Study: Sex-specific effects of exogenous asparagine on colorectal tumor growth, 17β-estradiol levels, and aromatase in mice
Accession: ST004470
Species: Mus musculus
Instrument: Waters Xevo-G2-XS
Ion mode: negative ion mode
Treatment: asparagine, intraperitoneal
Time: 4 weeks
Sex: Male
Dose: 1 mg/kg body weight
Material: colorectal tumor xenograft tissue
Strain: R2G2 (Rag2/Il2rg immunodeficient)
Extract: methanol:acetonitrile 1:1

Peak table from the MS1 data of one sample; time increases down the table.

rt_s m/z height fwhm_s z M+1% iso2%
169 929.673 9.1e2 2 - - -
169 891.504 9.0e2 4 2 130 -
169 918.511 8.4e2 3 - - -
169 1090.268 8.4e2 6 - - -
169 850.254 8.3e2 4 - - -
169 730.501 7.9e2 3 - - -
169 973.506 7.9e2 6 - - -
169 893.004 7.5e2 3 - - -
169 740.550 4.4e3 4 - - -
169 944.010 4.3e3 8 - - -
169 741.549 3.7e3 5 - - -
169 836.672 2.5e3 9 1 35 -
169 875.336 2.4e3 10 - - -
169 945.508 2.3e3 7 1 74 -
169 1052.680 2.1e3 5 - - -
169 1010.761 1.7e3 8 1 94 81
169 678.329 1.7e3 8 - - -
169 1017.344 1.6e3 10 - - -
169 835.340 1.6e3 9 - - -
169 928.338 1.6e3 8 - - -
169 983.337 1.6e3 10 - - -
169 802.006 1.4e3 3 - - -
169 929.005 1.4e3 8 - - -
169 1012.263 1.4e3 7 2 96 -
169 640.331 1.4e3 9 - - -
169 1014.682 1.3e3 2 - - -
169 907.344 1.3e3 9 - - -
169 1118.768 1.3e3 3 - - -
169 1103.508 1.2e3 2 - - -
169 516.658 1.2e3 7 - - -
169 1132.517 1.2e3 6 1 80 -
169 1025.506 1.2e3 2 - - -
169 497.661 1.1e3 4 - - -
169 801.332 1.0e3 3 - - -
169 945.760 1.0e3 6 - - -
169 1023.515 9.8e2 8 2 127 -
169 1063.266 9.2e2 6 - - -
169 383.484 8.8e2 8 - - -
169 1032.344 8.8e2 2 - - -
169 1196.691 8.7e2 7 - - -
169 996.021 8.3e2 3 - - -
169 1192.019 8.3e2 2 - - -
169 570.327 7.7e2 4 - - -
169 1011.506 7.7e2 3 2 123 -
169 1116.272 7.5e2 2 - - -
169 768.664 7.5e2 6 - - -
169 1067.262 7.5e2 3 - - -
169 1188.023 7.3e2 2 - - -
170 785.001 2.1e3 8 - - -
170 1054.007 2.1e3 7 - - -
170 1051.020 2.0e3 5 - - -
170 142.971 1.9e3 5 - - -
170 660.658 1.8e3 8 - - -
170 640.998 1.7e3 8 - - -
170 1016.676 1.7e3 3 - - -
170 1104.515 1.5e3 7 2 168 -
170 942.517 1.3e3 4 - - -
170 962.343 1.3e3 3 - - -
170 785.663 1.3e3 5 - - -
170 981.006 1.3e3 10 - - -
170 1064.765 1.3e3 6 2 91 -
170 623.334 1.3e3 3 - - -
170 624.659 1.2e3 10 - - -
170 1076.514 1.2e3 2 2 125 -
170 1034.348 1.2e3 10 - - -
170 1106.512 1.2e3 8 1 91 -
170 1080.509 1.1e3 7 2 67 -
170 606.993 1.1e3 8 - - -
170 481.321 1.1e3 8 - - -
170 1092.260 1.1e3 4 1 93 -
170 822.628 1.1e3 6 - - -
170 604.993 1.0e3 8 - - -
170 445.322 1.0e3 5 - - -
170 1048.027 9.3e2 2 - - -
170 1009.263 9.3e2 5 - - -
170 1120.266 9.0e2 5 - - -
170 840.998 8.6e2 9 - - -
170 607.659 8.3e2 8 - - -
170 1038.758 8.1e2 2 - - -
170 426.986 8.1e2 2 - - -
170 463.654 7.8e2 8 - - -
170 432.287 4.7e3 3 1 31 -
170 468.263 2.3e3 3 - - -
170 972.509 1.3e3 9 2 70 -
170 464.989 1.1e3 4 - - -
170 981.674 1.1e3 10 - - -
170 1065.016 1.0e3 2 - - -
170 1108.013 9.8e2 8 - - -
170 1000.010 9.4e2 12 - - -
170 674.995 8.4e2 1 - - -
170 698.662 8.1e2 7 - - -
170 1014.260 7.6e2 4 - - -
170 1075.522 7.6e2 2 - - -
170 196.026 4.1e3 2 - - -
170 1194.681 1.2e3 3 - - -
171 791.580 8.2e2 2 - - -
171 711.519 1.2e3 2 - - -
171 701.512 9.7e2 4 - - -
171 253.215 6.4e3 4 1 18 -
171 142.997 5.6e3 5 - - -
171 797.652 3.5e3 8 1 57 -
171 172.096 3.2e3 2 - - -
171 406.272 3.2e3 3 - - -
171 136.032 2.4e3 3 - - -
171 821.622 2.0e3 4 - - -
171 442.246 2.0e3 3 - - -
171 130.887 1.4e3 1 - - -
171 492.256 1.4e3 3 - - -
171 444.244 1.2e3 3 - - -
171 128.892 1.2e3 2 - - -
171 767.571 1.0e3 6 - - -
171 147.027 9.7e2 2 - - -
171 144.868 9.6e2 2 - - -
171 661.525 9.4e2 2 1 47 -
171 855.662 8.3e2 2 1 60 -
171 136.889 7.9e2 6 - - -
171 145.013 7.8e2 8 - - -
172 173.006 6.7e3 3 1 7 -
172 251.076 6.2e3 3 1 20 -
172 134.046 6.1e3 4 - - -
172 689.555 5.2e3 8 - - -
172 211.096 4.9e3 3 - - -
172 191.018 4.1e3 5 - - -
172 161.007 3.8e3 6 - - -
172 300.038 2.5e3 2 - - -
172 167.106 2.1e3 2 - - -
172 799.667 2.0e3 13 - - -
172 134.893 2.0e3 4 - - -
172 208.984 1.8e3 5 - - -
172 129.018 1.7e3 4 - - -
172 226.010 1.6e3 4 - - -
172 204.065 1.6e3 2 - - -
172 869.676 1.3e3 4 - - -
172 196.984 1.3e3 5 - - -
172 408.270 1.2e3 3 - - -
172 200.055 1.2e3 1 - - -
172 254.216 1.1e3 3 - - -
172 771.634 1.1e3 6 - - -
172 329.084 1.1e3 2 - - -
172 111.018 1.0e3 2 - - -
172 257.100 1.0e3 1 - - -
172 1006.682 1.0e3 2 - - -
172 228.003 1.0e3 3 - - -
172 386.211 1.0e3 2 - - -
172 99.007 1.0e3 3 - - -
172 219.122 8.8e2 3 - - -
172 190.035 8.4e2 4 - - -
172 315.172 7.8e2 2 - - -
172 843.654 7.5e2 3 - - -
172 122.974 3.9e3 3 - - -
172 857.670 2.6e3 5 1 53 -
172 793.586 1.0e3 2 - - -
172 306.056 1.0e3 9 - - -
172 860.690 8.0e2 2 - - -
172 744.549 8.0e2 9 - - -
172 398.324 7.8e2 2 - - -
172 861.542 7.4e2 2 - - -
172 228.993 3.7e3 5 - - -
172 871.687 3.5e3 5 1 52 -
172 312.094 1.7e3 4 1 21 -
172 326.110 1.7e3 4 - - -
172 765.563 1.7e3 3 - - -
172 188.091 1.2e3 4 - - -
172 789.606 1.1e3 4 - - -
172 354.335 9.4e2 4 - - -
172 715.574 9.1e2 4 - - -
172 792.581 8.2e2 2 - - -
172 818.592 8.2e2 3 - - -
172 205.157 8.2e2 23 - - -
172 258.053 8.2e2 5 - - -
172 716.521 7.6e2 8 - - -
172 873.701 2.1e3 8 - - -
172 765.555 2.0e3 5 - - -
172 158.117 1.0e3 3 - - -
172 224.066 9.4e2 2 - - -
172 775.595 8.3e2 4 - - -
172 816.563 8.2e2 4 - - -
172 464.231 8.0e2 2 - - -
172 831.654 8.0e2 7 - - -
173 220.062 4.4e3 3 1 11 -
173 266.088 3.2e3 5 - - -
173 795.484 1.6e3 3 - - -
173 735.520 5.8e3 4 1 45 -
173 430.314 1.7e3 2 1 22 -
173 326.304 1.7e3 3 1 27 -
173 797.493 1.4e3 3 1 48 -
173 564.318 1.4e3 3 1 57 46
173 144.101 1.3e3 3 - - -
173 370.296 9.6e2 3 - - -
173 148.111 8.6e2 15 - - -
173 1006.693 8.3e2 3 1 69 -
173 875.715 7.4e2 2 - - -
173 895.574 3.2e3 3 1 60 45
173 736.519 2.5e3 4 - - -
173 192.064 2.0e3 4 - - -
173 158.059 1.0e3 3 - - -
173 416.302 1.0e3 3 - - -
173 846.667 7.8e2 3 - - -
174 764.554 3.4e3 4 - - -
174 225.183 3.0e3 4 1 23 -
174 114.029 2.1e3 5 - - -
174 860.605 2.0e3 4 1 38 -
174 953.538 8.2e2 4 - - -
174 796.497 7.9e2 3 - - -
174 546.390 1.7e3 5 - - -
174 804.565 8.3e2 9 - - -
175 351.054 2.4e3 5 - - -
175 281.244 2.1e3 2 - - -
175 804.578 7.4e2 6 - - -
175 733.543 2.7e3 3 1 50 -
175 193.012 1.4e3 6 - - -
175 874.705 1.1e3 8 - - -
175 863.560 9.8e2 7 - - -
175 97.002 8.1e2 5 - - -
175 719.532 2.1e3 3 1 44 -
175 659.511 2.0e3 3 1 42 -
175 657.499 1.0e3 3 - - -
175 709.495 1.0e3 4 - - -
176 492.347 2.1e3 5 1 31 -
176 228.990 1.7e3 6 - - -
176 731.529 1.7e3 3 1 47 -
176 518.360 1.3e3 4 1 41 -
176 566.380 1.3e3 2 1 26 -
176 657.491 8.9e2 3 1 48 -
176 492.340 1.9e3 6 1 34 -
176 717.517 1.2e3 3 1 58 -
176 552.365 8.6e2 4 1 38 -
176 818.584 9.7e2 8 - - -
176 920.627 7.7e2 3 - - -
177 181.048 3.0e3 4 1 16 -
177 256.234 7.6e2 5 - - -
177 248.971 6.9e3 108 - - -
177 550.348 1.9e3 4 1 37 -
177 271.189 8.1e2 9 - - -
177 490.329 4.2e3 4 1 30 -
177 564.365 3.2e3 3 1 28 -
177 854.496 1.4e3 4 1 48 -
177 103.038 1.1e3 11 - - -
177 540.319 9.7e2 3 - - -
177 202.985 7.5e2 19 - - -
177 301.156 7.2e2 4 - - -
178 794.531 1.0e3 4 - - -
178 895.566 9.8e2 3 - - -
178 582.375 4.7e3 3 1 32 12
178 568.358 3.4e3 3 1 27 10
178 199.169 3.1e3 3 1 13 -
178 508.335 2.0e3 4 1 30 -
178 558.333 1.3e3 3 - - -
178 790.512 1.1e3 4 1 56 108
178 386.211 8.4e2 4 - - -
178 374.174 6.3e3 3 1 22 8
178 830.497 2.1e3 5 - - -
178 508.340 2.0e3 4 1 30 -
178 790.501 1.2e3 3 - - -
178 437.171 1.1e3 2 - - -
178 893.552 9.4e2 4 - - -
178 507.327 7.3e2 3 - - -
179 524.334 6.8e3 3 1 28 -
179 905.516 2.2e3 3 1 53 -
179 514.304 1.7e3 4 1 41 39
179 766.506 1.3e3 4 1 45 -
179 860.544 1.2e3 2 - - -
179 410.147 1.0e3 4 1 32 -
179 580.361 5.0e3 3 - - -
179 566.342 3.6e3 3 1 33 -
179 328.188 8.3e2 3 - - -
179 832.509 4.4e3 5 - - -
179 869.550 3.0e3 4 1 55 -
179 867.534 2.2e3 3 1 60 -
179 488.312 2.0e3 4 1 34 -
179 824.540 1.1e3 6 - - -
179 556.311 9.7e2 2 - - -
179 328.185 7.3e2 5 - - -
180 178.049 3.2e3 3 1 20 -
180 121.028 9.4e2 23 - - -
180 838.556 4.8e3 10 - - -
180 907.530 4.8e3 4 1 61 -
180 216.999 1.5e3 6 - - -
180 578.344 3.7e3 3 1 28 -
180 564.328 2.9e3 4 1 27 -
180 372.211 2.8e3 4 1 21 -
180 970.520 9.2e2 4 1 77 38
181 500.281 3.5e3 4 1 34 18
181 158.081 3.2e3 6 - - -
181 943.507 2.1e3 4 1 53 -
181 843.536 1.9e3 3 - - -
181 504.309 1.7e3 3 - - -
181 450.295 1.0e3 4 - - -
181 967.542 1.0e3 4 - - -
181 899.558 1.0e3 2 - - -
181 500.275 3.8e3 3 1 32 -
181 839.559 2.3e3 10 - - -
181 212.223 2.0e3 30 - - -
181 156.010 1.3e3 41 - - -
181 723.491 1.2e3 7 - - -
181 610.405 1.1e3 4 1 34 -
181 616.360 9.4e2 4 1 43 -
181 959.483 7.4e2 4 1 58 -
182 188.091 3.5e3 3 - - -
182 630.373 1.1e3 4 1 37 -
182 460.282 4.2e3 3 1 26 -
182 481.313 2.2e3 4 1 20 -
182 172.096 1.6e3 4 - - -
182 461.282 1.1e3 4 - - -
182 872.530 1.1e3 3 - - -
182 139.983 7.8e2 4 - - -
182 626.344 4.1e3 3 1 33 22
182 608.389 3.7e3 4 1 33 -
182 612.328 3.0e3 3 1 35 22
182 594.374 2.7e3 4 1 34 -
182 552.311 2.2e3 4 1 40 -
183 812.537 6.1e3 10 1 36 -
183 855.495 2.7e3 4 1 57 -
183 840.570 1.3e3 12 1 42 -
183 596.388 1.2e3 4 1 34 -
183 215.073 1.1e3 8 - - -
183 300.038 4.3e3 4 1 13 7
183 855.502 2.8e3 5 1 55 -
183 534.354 2.0e3 5 1 29 -
183 1054.562 1.1e3 3 1 60 29
183 606.376 2.8e3 3 1 34 -
183 592.359 2.0e3 3 1 40 -
183 782.494 1.9e3 7 1 49 -
183 842.587 1.6e3 6 - - -
183 959.639 1.5e3 3 1 67 -
183 907.537 1.0e3 3 - - -
183 800.538 7.6e2 15 - - -
184 176.037 2.8e3 3 - - -
184 532.337 1.7e3 3 1 31 -
184 957.626 9.2e2 3 1 57 -
184 558.329 3.7e3 3 1 37 32
184 585.355 1.7e3 4 1 30 -
184 814.556 3.3e3 11 1 48 -
184 173.044 1.0e3 2 - - -
185 476.278 2.8e3 3 1 31 -
185 1089.710 1.1e3 2 1 41 -
185 699.493 2.4e3 10 1 43 -
185 392.181 1.1e3 4 1 23 -
185 282.251 1.1e3 4 - - -
185 1103.723 7.8e2 3 1 68 -
185 435.249 1.4e3 6 - - -
185 192.031 9.4e2 3 - - -
185 819.536 9.2e2 3 - - -
185 1087.692 8.1e2 2 1 58 -
185 171.137 7.3e2 3 - - -
186 758.496 5.5e3 6 1 41 -
186 452.277 3.0e3 3 1 22 -
186 848.539 7.8e2 4 1 80 -
186 865.570 3.6e3 7 1 29 11
186 831.501 2.9e3 4 - - -
186 1075.691 9.6e2 3 - - -
186 215.070 9.4e2 3 - - -
186 817.578 8.5e2 11 - - -
187 299.258 1.9e3 3 1 20 -
187 1059.653 1.7e3 3 1 63 -
187 187.060 1.4e3 4 - - -
187 450.262 1.3e3 3 1 25 -
187 433.234 8.0e2 4 - - -
187 774.526 7.3e2 12 1 44 -
187 142.049 3.2e3 3 - - -
187 701.509 1.7e3 8 1 41 -
187 1073.677 1.7e3 2 1 48 56
187 138.054 1.5e3 4 - - -
187 296.099 1.2e3 5 - - -
187 198.112 1.2e3 3 - - -
187 685.391 8.8e2 2 - - -
187 1049.674 3.7e3 2 1 53 38
187 557.324 3.7e3 4 - - -
187 148.042 2.5e3 4 - - -
187 1019.610 2.3e3 2 1 58 -
187 297.241 1.7e3 3 1 24 -
187 494.323 1.6e3 5 - - -
187 531.301 1.4e3 3 - - -
187 554.585 1.0e3 2 - - -
187 1025.638 9.8e2 2 1 58 54
187 1052.654 9.6e2 2 1 49 -
188 530.301 5.1e3 3 1 24 32
188 1035.657 4.0e3 3 1 50 21
188 409.233 3.7e3 3 1 21 -
188 925.516 3.4e3 3 - - -
188 923.504 3.3e3 3 1 50 -
188 805.481 2.8e3 3 1 65 -
188 732.481 1.4e3 6 1 52 -
188 303.230 1.2e3 3 1 29 -
188 576.332 8.0e2 3 - - -
188 995.604 3.1e3 3 1 58 -
188 805.491 2.8e3 3 1 66 -
188 927.534 2.3e3 3 - - -
188 816.572 1.7e3 15 - - -
188 192.046 1.2e3 3 - - -
188 503.292 1.1e3 3 - - -
188 461.247 1.0e3 3 2 62 -
188 999.641 8.9e2 3 1 51 -
188 593.353 8.2e2 4 - - -
188 975.641 4.6e3 2 1 57 17
188 492.342 2.1e3 3 1 35 -
188 253.215 9.0e2 12 - - -
188 928.549 8.4e2 4 - - -
188 562.314 8.2e2 5 - - -
188 1001.652 8.0e2 4 - - -
